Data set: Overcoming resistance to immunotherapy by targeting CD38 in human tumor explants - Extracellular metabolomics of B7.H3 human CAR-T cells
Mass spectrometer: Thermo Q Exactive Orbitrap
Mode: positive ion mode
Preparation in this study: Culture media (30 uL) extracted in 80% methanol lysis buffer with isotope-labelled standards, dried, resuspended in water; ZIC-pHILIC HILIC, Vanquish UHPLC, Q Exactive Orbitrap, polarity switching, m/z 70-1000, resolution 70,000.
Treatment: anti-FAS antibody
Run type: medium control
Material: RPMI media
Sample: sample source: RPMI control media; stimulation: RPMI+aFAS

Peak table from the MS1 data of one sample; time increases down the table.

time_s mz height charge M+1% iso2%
663 247.104 1.6e6 - - -
663 257.161 8.0e5 - - -
663 317.145 7.0e5 - - -
663 203.114 5.9e5 - - -
663 337.132 5.5e5 - - -
665 341.164 2.0e6 2 34 -
665 363.168 1.8e6 1 19 -
665 457.131 1.7e6 1 14 -
665 548.261 1.6e6 1 20 -
665 338.183 7.4e5 - - -
665 84.292 5.5e5 - - -
665 362.173 5.3e5 - - -
665 291.166 4.7e5 - - -
665 912.665 4.2e5 - - -
665 202.124 3.5e5 - - -
665 518.127 3.4e5 - - -
665 176.103 3.2e5 - - -
666 359.154 2.1e6 1 15 -
666 440.149 2.1e6 - - -
666 519.124 1.3e6 - - -
666 415.149 8.5e5 - - -
666 353.167 8.0e5 - - -
666 275.171 4.9e5 - - -
666 266.150 4.8e5 - - -
666 70.065 4.6e5 - - -
666 340.665 4.4e5 - - -
666 278.124 4.3e5 - - -
666 158.093 3.5e5 - - -
666 479.113 3.5e5 - - -
666 187.119 3.5e5 - - -
666 393.151 3.4e5 - - -
667 83.060 2.6e6 - - -
667 260.113 5.6e5 - - -
667 170.093 4.3e5 - - -
667 333.140 3.9e5 - - -
667 379.183 3.6e5 - - -
668 262.071 6.1e5 - - -
668 199.108 5.0e5 - - -
668 245.124 5.0e5 - - -
668 337.217 4.5e5 - - -
